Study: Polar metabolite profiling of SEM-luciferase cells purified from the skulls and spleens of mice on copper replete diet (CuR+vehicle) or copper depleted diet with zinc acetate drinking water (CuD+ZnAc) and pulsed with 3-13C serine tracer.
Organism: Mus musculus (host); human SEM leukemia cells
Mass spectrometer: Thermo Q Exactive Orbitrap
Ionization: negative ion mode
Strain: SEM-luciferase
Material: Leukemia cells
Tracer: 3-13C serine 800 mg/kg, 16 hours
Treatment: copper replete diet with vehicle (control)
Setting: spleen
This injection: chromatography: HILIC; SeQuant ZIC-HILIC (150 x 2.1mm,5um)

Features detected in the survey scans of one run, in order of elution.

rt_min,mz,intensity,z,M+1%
0.06,106.041,9.7e5,-,-
0.06,98.949,4.4e5,-,-
0.24,135.945,2.6e6,-,-
0.34,400.869,1.4e5,-,-
0.36,125.900,3.1e5,-,-
0.45,258.986,3.3e5,-,-
0.47,175.025,3.4e6,-,-
0.47,135.945,3.1e6,-,-
0.47,125.900,2.9e5,-,-
0.49,107.037,2.2e5,-,-
0.51,259.978,2.1e5,-,-
0.67,100.986,1.8e6,-,-
0.71,114.936,2.6e5,-,-
0.73,334.897,1.8e5,-,-
0.88,135.945,3.4e6,-,-
0.90,114.936,2.4e5,-,-
0.90,125.900,2.2e5,-,-
0.96,135.945,3.5e6,-,-
0.96,100.986,1.8e6,-,-
0.96,366.988,1.5e5,-,-
0.98,107.037,7.2e5,-,-
0.98,132.057,6.5e5,-,-
0.98,163.063,4.8e5,-,-
0.98,148.052,4.0e5,-,-
0.98,145.052,3.6e5,-,-
0.98,134.036,3.0e5,-,-
0.98,121.052,2.9e5,-,-
0.98,175.063,2.2e5,-,-
0.98,122.036,2.2e5,-,-
0.98,123.057,2.1e5,-,-
0.98,150.068,1.9e5,-,-
0.98,82.041,1.6e5,-,-
0.98,198.079,1.6e5,-,-
0.98,95.025,1.5e5,-,-
1.04,125.900,2.2e5,-,-
1.06,114.936,2.6e5,-,-
1.12,135.945,3.5e6,-,-
1.12,114.936,2.8e5,-,-
1.19,125.900,2.5e5,-,-
1.23,232.925,2.9e5,-,-
1.23,124.052,1.6e5,-,-
1.29,132.057,6.9e5,-,-
1.29,163.063,4.2e5,-,-
1.29,148.052,3.3e5,-,-
1.29,118.041,2.0e5,-,-
1.29,177.079,1.7e5,-,-
1.29,187.062,1.5e5,-,-
1.31,135.945,3.8e6,-,-
1.31,80.965,2.2e6,-,-
1.31,80.012,5.8e5,-,-
1.31,184.968,2.0e5,-,-
1.31,365.996,1.8e5,-,-
1.33,213.982,2.3e5,-,-
1.37,140.979,2.5e5,-,-
1.39,114.936,2.8e5,-,-
1.39,167.018,2.1e5,-,-
1.41,341.208,2.1e5,-,-
1.41,337.186,1.7e5,-,-
1.43,351.013,3.0e5,-,-
1.45,166.958,3.0e5,-,-
1.45,121.052,3.0e5,-,-
1.45,122.036,1.9e5,-,-
1.45,162.068,1.4e5,-,-
1.49,94.983,2.1e5,-,-
1.49,125.900,1.9e5,-,-
1.51,135.945,3.9e6,-,-
1.51,162.961,7.8e5,-,-
1.51,122.968,7.3e5,-,-
1.53,188.940,3.5e5,-,-
1.55,168.009,1.4e5,-,-
1.56,183.000,1.5e5,-,-
1.58,213.013,1.4e5,-,-
1.60,295.886,2.3e5,-,-
1.60,226.997,2.3e5,-,-
1.62,135.971,3.0e5,-,-
1.62,174.017,1.5e5,-,-
1.66,786.536,3.4e6,1,53
1.66,834.534,2.7e6,1,56
1.66,819.522,1.5e6,1,52
1.66,769.509,1.5e6,1,47
1.66,461.250,1.3e6,2,58
1.66,795.524,1.0e6,1,49
1.66,821.537,8.4e5,1,43
1.66,841.511,8.3e5,1,54
1.66,745.507,8.0e5,1,75
1.66,797.539,7.2e5,1,45
1.66,832.518,6.8e5,1,79
1.66,843.523,6.3e5,1,43
1.66,838.568,5.7e5,1,43
1.66,760.520,5.1e5,-,-
1.66,869.539,5.0e5,1,53
1.66,845.539,3.6e5,-,-
1.66,830.502,3.4e5,1,61
1.66,907.538,3.2e5,1,67
1.66,909.554,2.5e5,-,-
1.66,854.504,1.8e5,1,79
1.66,417.264,1.7e5,-,-
1.68,747.523,4.4e6,1,50
1.68,810.535,2.9e6,1,60
1.68,465.306,2.5e6,1,31
1.68,883.541,2.2e6,1,50
1.68,788.553,2.2e6,1,53
1.68,773.540,2.0e6,1,46
1.68,817.508,1.4e6,1,48
1.68,861.557,1.4e6,1,46
1.68,865.510,1.2e6,1,75
1.68,857.526,1.0e6,1,60
1.68,462.258,9.3e5,2,63
1.68,793.508,8.9e5,1,50
1.68,808.518,7.2e5,1,47
1.68,765.185,4.8e5,1,47
1.68,332.175,4.3e5,-,-
1.68,404.762,4.2e5,-,-
1.68,392.762,3.9e5,2,77
1.68,534.304,3.7e5,-,-
1.68,98.398,2.9e5,-,-
1.68,856.517,2.5e5,-,-
1.68,307.082,2.4e5,-,-
1.68,695.470,2.2e5,-,-
1.68,98.396,1.9e5,-,-
1.70,771.524,1.5e6,1,53
1.70,473.284,1.4e6,1,33
1.70,859.541,1.2e6,1,44
1.70,484.307,1.1e6,1,34
1.70,627.503,8.0e5,1,42
1.70,782.504,6.0e5,1,57
1.70,784.519,5.9e5,1,54
1.70,421.228,4.2e5,-,-
1.70,393.770,4.1e5,-,-
1.70,881.525,4.1e5,-,-
1.70,945.360,3.4e5,1,68
1.70,285.087,3.1e5,-,-
1.70,323.170,2.3e5,-,-
1.72,297.154,3.7e6,-,-
1.72,326.189,3.1e6,-,-
1.72,654.306,1.7e6,1,33
1.72,570.129,1.1e6,1,35
1.72,384.057,1.0e6,2,37
1.72,765.533,6.6e5,-,-
1.72,806.504,4.9e5,1,58
1.72,337.313,4.3e5,-,-
1.72,107.036,4.1e5,-,-
1.72,895.595,4.0e5,-,-
1.72,367.230,3.9e5,-,-
1.72,823.554,3.8e5,-,-
1.72,626.275,3.7e5,-,-
1.72,381.245,3.7e5,-,-
1.72,273.128,3.4e5,-,-
1.72,148.052,2.8e5,-,-
1.72,120.057,2.4e5,-,-
1.72,697.485,2.3e5,-,-
1.72,153.020,2.0e5,-,-
1.72,363.328,1.8e5,-,-
1.74,762.514,5.7e5,-,-
1.74,365.344,3.5e5,-,-
1.74,353.217,3.0e5,-,-
1.74,761.522,2.6e5,-,-
1.74,313.176,2.5e5,-,-
1.74,448.244,2.2e5,-,-
1.74,671.469,2.1e5,-,-
1.74,154.088,1.8e5,-,-
1.76,305.249,1.0e6,1,29
1.76,328.287,8.6e5,-,-
1.76,830.594,4.2e5,-,-
1.76,291.201,3.4e5,-,-
1.76,434.310,3.4e5,-,-
1.76,826.565,2.5e5,-,-
1.78,327.234,3.8e6,1,25
1.78,303.234,3.1e6,1,30
1.78,870.593,2.6e6,1,51
1.78,331.265,2.1e6,1,19
1.78,307.265,1.4e6,1,16
1.78,248.081,1.3e6,2,28
1.78,309.281,1.3e6,1,31
1.78,764.529,1.2e6,-,-
1.78,329.249,1.0e6,1,31
1.78,767.549,1.0e6,1,26
1.78,284.260,8.3e5,-,-
1.78,447.135,6.5e5,-,-
1.78,369.981,6.2e5,-,-
1.78,854.598,6.0e5,-,-
1.78,741.531,5.0e5,-,-
1.78,311.297,4.4e5,-,-
1.78,494.165,4.4e5,-,-
1.78,555.275,4.4e5,-,-
1.78,615.173,4.1e5,-,-
1.78,507.274,4.0e5,-,-
1.78,410.003,3.9e5,-,-
1.78,352.323,3.8e5,-,-
1.78,268.984,3.8e5,-,-
1.78,893.579,3.7e5,-,-
1.78,187.098,3.4e5,-,-
1.78,353.201,2.8e5,-,-
1.78,856.612,2.5e5,-,-
1.78,434.238,2.4e5,-,-
1.78,328.185,2.0e5,-,-
1.80,279.234,4.4e6,1,22
1.80,868.577,2.9e6,1,52
1.80,866.562,2.6e6,1,57
1.80,265.149,1.8e6,1,13
1.80,554.134,1.5e6,-,-
1.80,574.133,1.5e6,1,28
1.80,253.218,1.4e6,1,27
1.80,738.513,1.1e6,1,41
1.80,312.292,5.7e5,-,-
1.80,282.281,4.9e5,-,-
1.80,277.218,4.2e5,-,-
1.80,250.145,4.1e5,-,-
1.80,249.187,4.1e5,-,-
1.80,297.281,3.8e5,-,-
1.80,154.996,3.4e5,-,-
1.80,456.941,3.2e5,-,-
1.80,645.172,3.1e5,-,-
1.81,367.266,1.5e6,1,40
1.81,269.249,1.2e6,1,24
1.81,241.218,1.1e6,-,-
1.81,269.132,1.1e6,-,-
1.81,816.545,8.4e5,-,-
1.81,279.161,7.9e5,-,-
1.81,423.036,6.5e5,-,-
1.81,599.322,6.4e5,-,-
1.81,341.061,4.1e5,-,-
1.81,840.545,4.0e5,-,-
1.81,803.469,3.8e5,-,-
1.81,456.965,3.2e5,-,-
1.81,333.281,2.7e5,-,-
1.81,531.275,2.1e5,-,-
1.83,199.171,2.3e6,1,17
1.83,251.096,2.0e6,-,-
1.83,482.256,1.5e6,2,46
1.83,422.974,1.3e6,-,-
1.83,180.013,1.3e6,-,-
1.83,297.244,1.0e6,1,26
1.83,213.187,8.1e5,-,-
1.83,715.417,5.7e5,-,-
1.83,283.192,4.8e5,-,-
1.83,891.564,4.7e5,-,-
1.83,509.290,3.7e5,-,-
1.83,237.077,3.6e5,-,-
1.83,305.019,3.3e5,-,-
1.85,368.072,4.0e6,2,43
1.85,425.996,3.9e6,1,12
1.85,381.013,3.0e6,-,-
1.85,847.597,1.8e6,-,-
1.85,763.567,1.8e6,1,48
1.85,422.968,1.6e6,-,-
1.85,135.030,1.5e6,-,-
1.85,276.988,1.3e6,-,-
1.85,352.972,1.2e6,-,-
1.85,299.260,9.6e5,-,-
1.85,737.152,6.5e5,-,-
1.85,336.022,6.2e5,-,-
1.85,804.582,6.0e5,-,-
1.85,226.007,5.7e5,-,-
1.85,555.137,5.5e5,-,-
1.85,388.062,5.5e5,-,-
1.85,225.187,5.4e5,-,-
1.85,193.160,5.2e5,-,-
1.85,416.948,4.7e5,-,-
1.85,327.191,4.5e5,-,-
1.85,313.239,4.4e5,-,-
1.85,105.751,4.4e5,-,-
1.85,524.300,4.1e5,-,-
1.85,409.986,4.0e5,-,-
1.85,914.560,4.0e5,-,-
1.85,383.009,4.0e5,-,-
1.85,154.004,3.4e5,-,-
1.85,241.073,3.3e5,-,-
1.85,714.512,3.1e5,-,-
1.85,267.233,2.9e5,-,-
1.85,299.202,2.8e5,-,-
1.87,349.010,3.1e6,-,-
1.87,265.029,2.1e6,1,15
1.87,351.980,2.0e6,-,-
1.87,239.129,1.4e6,-,-
1.87,506.980,9.8e5,-,-
1.87,224.003,7.7e5,-,-
1.87,221.155,7.0e5,-,-
1.87,793.548,5.5e5,-,-
1.87,195.139,5.0e5,-,-
1.87,290.991,4.8e5,-,-
1.87,849.611,4.3e5,-,-
1.87,759.444,4.0e5,-,-
1.87,392.029,4.0e5,-,-
1.87,458.971,3.9e5,-,-
1.87,257.213,3.2e5,-,-
1.89,820.576,4.4e6,-,-
1.89,420.034,1.2e6,-,-
1.89,485.993,1.1e6,-,-
1.89,271.228,1.0e6,-,-
1.89,249.150,1.0e6,-,-
1.89,722.518,7.7e5,1,64
1.89,890.561,7.7e5,-,-
1.89,627.364,7.1e5,1,36
1.89,350.017,7.0e5,-,-
1.89,671.389,6.9e5,-,-
1.89,583.335,6.5e5,-,-
1.89,337.014,4.3e5,-,-
1.89,536.506,4.2e5,-,-
1.89,255.197,4.1e5,-,-
1.89,168.967,4.0e5,-,-
1.89,896.604,3.6e5,-,-
1.89,295.229,3.4e5,-,-
1.89,254.013,2.6e5,-,-
1.89,93.620,2.2e5,-,-
1.91,846.593,3.9e6,-,-
1.91,364.988,2.5e6,1,16
1.91,408.982,1.9e6,-,-
1.91,308.982,1.4e6,-,-
1.91,275.980,1.3e6,-,-
1.91,269.213,1.3e6,1,20
1.91,277.181,9.8e5,-,-
1.91,260.993,8.8e5,-,-
1.91,349.978,8.5e5,-,-
1.91,892.576,7.7e5,-,-
1.91,404.119,6.9e5,-,-
1.91,227.166,6.8e5,-,-
1.91,394.008,5.9e5,-,-
1.91,269.140,5.6e5,-,-
1.91,495.283,4.8e5,-,-
1.91,503.975,4.5e5,-,-
1.91,451.256,4.4e5,-,-
1.91,354.103,3.0e5,-,-
1.91,852.582,2.7e5,-,-
1.91,616.474,2.7e5,-,-
1.91,765.573,2.6e5,-,-
1.91,214.001,2.5e5,-,-
1.93,454.970,3.9e6,1,20
1.93,135.030,1.7e6,-,-
1.93,391.025,1.5e6,-,-
1.93,379.033,1.2e6,-,-
1.93,335.010,1.2e6,-,-
1.93,83.025,9.8e5,-,-
1.93,792.545,9.7e5,-,-
1.93,828.580,8.9e5,-,-
1.93,480.311,8.6e5,1,41
1.93,236.106,7.3e5,-,-
1.93,319.229,6.8e5,-,-
1.93,539.308,6.8e5,-,-
1.93,619.292,5.4e5,-,-
1.93,311.224,4.1e5,-,-
1.93,751.554,4.0e5,-,-
1.93,220.147,3.9e5,-,-
1.93,817.547,3.6e5,-,-
1.93,94.754,3.5e5,-,-
1.93,363.979,3.3e5,-,-
1.93,96.009,3.2e5,-,-
1.93,247.171,3.2e5,-,-
1.93,855.602,2.9e5,-,-
1.93,378.811,2.7e5,-,-
1.95,332.007,3.7e6,-,-
1.95,307.990,1.7e6,-,-
1.95,239.060,9.8e5,-,-
1.95,740.528,8.3e5,-,-
1.95,798.254,8.1e5,1,64
1.95,742.543,7.7e5,1,70
1.95,185.969,7.6e5,-,-
1.95,223.135,7.3e5,-,-
1.95,379.028,7.1e5,-,-
1.95,894.592,6.4e5,-,-
1.95,352.982,6.0e5,-,-
1.95,426.989,4.8e5,-,-
1.95,335.224,4.7e5,-,-
1.95,551.958,4.1e5,-,-
1.95,639.902,4.1e5,-,-
1.95,179.018,3.5e5,-,-
1.95,500.279,3.4e5,-,-
1.97,335.018,3.7e6,-,-
1.97,556.167,1.2e6,1,32
1.97,185.155,1.1e6,-,-
1.97,393.023,8.2e5,-,-
1.97,350.985,7.1e5,-,-
1.97,285.208,6.1e5,-,-
1.97,241.181,6.0e5,-,-
1.97,215.166,5.6e5,-,-
1.97,277.145,5.0e5,-,-
1.97,257.990,4.4e5,-,-
1.97,270.208,4.2e5,-,-
1.97,576.130,4.1e5,-,-
1.97,366.983,3.9e5,-,-
1.97,379.041,3.9e5,-,-
1.97,132.930,3.0e5,-,-
1.97,351.005,2.7e5,-,-
1.97,290.117,2.6e5,-,-
1.99,378.988,1.0e6,-,-
1.99,209.155,6.9e5,-,-
1.99,633.373,5.5e5,-,-
1.99,226.009,5.1e5,-,-
1.99,243.197,4.8e5,-,-
1.99,154.997,4.1e5,-,-
1.99,410.979,4.0e5,-,-
1.99,251.484,3.7e5,-,-
1.99,301.218,3.7e5,-,-
1.99,267.161,3.3e5,-,-
1.99,332.985,2.8e5,-,-
1.99,281.177,2.8e5,-,-
1.99,235.171,2.7e5,-,-
2.01,394.967,4.0e6,-,-
2.01,289.981,2.6e6,-,-
2.01,210.041,2.0e6,-,-
